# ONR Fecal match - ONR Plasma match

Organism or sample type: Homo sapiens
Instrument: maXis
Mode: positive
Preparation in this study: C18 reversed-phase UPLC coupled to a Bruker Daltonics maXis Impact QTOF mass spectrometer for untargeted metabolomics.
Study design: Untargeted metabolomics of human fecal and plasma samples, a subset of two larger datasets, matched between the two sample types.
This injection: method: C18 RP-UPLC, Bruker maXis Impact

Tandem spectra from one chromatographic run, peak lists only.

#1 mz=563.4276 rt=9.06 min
247.1665 13
281.2920 3
282.2804 11
283.2818 3
299.3040 3
309.3274 4
310.3120 11
327.3376 4
339.2506 100
340.2550 22
341.2532 6
561.4052 3
563.4310 39

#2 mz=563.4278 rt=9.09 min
247.1654 13
281.2947 21
282.2788 65
283.2818 15
299.3077 15
310.3123 55
311.3109 14
327.3334 8
337.2393 9
339.2496 100
340.2538 24
561.1216 9
561.4156 35
563.4283 57

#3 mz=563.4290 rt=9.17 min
247.1647 7
248.1772 2
281.2935 4
282.2802 13
283.1888 12
283.2800 2
299.3100 3
310.3116 18
327.3368 3
339.2503 100
340.2553 19
341.2571 3
561.4101 4
563.4265 29

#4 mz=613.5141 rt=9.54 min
283.2638 3
329.2427 100
330.2463 22
331.2540 2
337.2378 2
339.2516 2
355.0743 2
361.2315 3

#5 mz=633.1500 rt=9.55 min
123.0415 2
223.0673 1
224.0647 3
281.0586 1
283.0505 1
287.0128 2
299.0630 2
355.0672 2
356.0720 3
357.0695 5
358.0662 2
361.0247 1
374.0939 2
633.1487 100

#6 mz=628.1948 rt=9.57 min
223.0616 36
225.0451 20
281.0504 21
285.0099 40
286.0132 9
297.0789 10
299.0640 37
341.0150 10
355.0684 100
356.0692 35
357.0668 21
359.0338 20
371.1022 21
373.0978 12

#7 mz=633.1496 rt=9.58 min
209.0309 2
223.0656 2
285.0052 2
301.0597 3
355.0810 3
356.0688 2
357.0699 4
373.1024 2
633.1494 100

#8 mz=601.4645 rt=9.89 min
140.0681 6
284.8119 6
599.4468 5
601.4649 100

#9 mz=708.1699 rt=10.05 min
181.0815 3
197.0727 2
223.0916 2
355.0755 3
356.0763 2
432.0961 2
708.1683 100

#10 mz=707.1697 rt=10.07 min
223.0628 3
225.0393 1
225.0591 1
266.9996 1
286.0123 1
287.0036 1
299.0624 2
301.0573 1
355.0683 3
356.0698 3
357.0692 4
361.0277 2
431.0847 2
707.1689 100

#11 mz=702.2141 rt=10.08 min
223.0635 38
224.0660 16
225.0437 15
281.0522 17
285.0102 32
297.0815 14
299.0602 49
341.0179 15
355.0713 100
356.0694 33
357.0699 13
359.0291 32
371.1019 26
429.0877 26

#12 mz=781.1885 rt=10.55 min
223.0629 3
225.0566 3
285.0111 2
297.0844 3
299.0615 5
301.0542 3
355.0668 8
356.0718 6
357.0693 8
371.1006 3
372.1027 3
373.0986 4
431.0907 2
781.1870 100

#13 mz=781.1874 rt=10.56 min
223.0608 3
287.0078 2
299.0621 2
301.0596 2
355.0693 6
356.0736 5
357.0702 7
359.0298 3
360.0285 3
361.0356 4
371.1011 3
373.0973 3
431.0931 2
781.1876 100

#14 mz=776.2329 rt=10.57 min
149.0445 11
223.0635 36
266.9991 16
281.0505 19
285.0096 20
297.0800 11
299.0620 44
341.0160 15
355.0720 100
356.0697 40
357.0652 20
359.0276 33
371.1003 31
429.0881 17

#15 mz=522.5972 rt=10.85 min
80.9487 5
137.0595 6
153.0548 5
193.0800 6
209.0818 8
219.1352 5
295.1174 5
298.3550 5
353.1643 8
355.1345 8
357.1427 5
519.3563 7
522.5996 100

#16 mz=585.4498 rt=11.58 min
80.9461 6
132.9854 7
137.0576 8
181.0839 12
209.0793 14
235.1276 5
253.1059 7
269.1382 6
283.1156 6
295.1520 6
529.3801 5
583.2675 6
583.3990 7
585.4488 100

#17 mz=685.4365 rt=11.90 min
685.4360 100

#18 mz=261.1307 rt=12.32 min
131.0506 3
261.1310 100

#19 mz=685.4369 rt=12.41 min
123.0398 8
137.0552 5
158.9620 6
181.0815 4
216.9235 6
226.9515 8
251.1239 4
281.1371 6
682.5601 5
683.3707 5
683.4385 8
683.6270 9
685.4340 100

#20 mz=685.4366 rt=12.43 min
123.0432 5
137.0548 8
158.9627 10
209.0794 4
216.9220 6
226.9484 5
255.0551 4
255.1198 4
283.1180 4
313.1625 5
683.4247 5
685.4402 100

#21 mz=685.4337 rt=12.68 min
90.9775 4
158.9632 12
181.0729 5
184.8894 5
195.1023 5
209.0760 7
216.9238 4
226.9534 6
295.1502 4
311.1427 4
313.1618 5
682.5641 5
683.6121 6
685.4363 100

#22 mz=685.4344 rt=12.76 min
123.0409 6
132.9870 7
158.9645 6
195.1001 6
209.0800 5
221.1130 4
223.0992 5
226.9512 6
295.1564 4
346.1646 4
683.4436 5
683.5554 5
685.4348 100

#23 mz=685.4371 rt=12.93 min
90.9789 7
107.9665 6
158.9667 9
197.0756 6
216.9206 7
226.9505 6
233.1123 7
243.9433 6
267.1187 6
291.1601 5
311.1426 10
323.1490 5
683.4410 6
685.4360 100

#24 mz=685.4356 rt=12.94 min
123.0425 7
158.9655 4
177.0845 5
181.0852 8
203.0319 5
207.0961 5
209.0765 5
211.0951 5
216.9250 9
226.9502 7
243.9446 6
357.1518 5
683.4323 6
685.4346 100

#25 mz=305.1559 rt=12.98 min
167.9947 5
249.1092 5
303.1406 25
305.1563 100

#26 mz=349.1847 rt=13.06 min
80.9479 4
148.0000 3
193.0801 5
293.1701 4
347.1375 4
347.1686 12
347.2547 3
349.1830 100

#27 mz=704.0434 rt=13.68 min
602.0274 5
644.0084 100
645.0059 12

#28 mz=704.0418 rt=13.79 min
582.0151 6
602.0251 6
644.0103 100
645.0093 17
646.0192 6
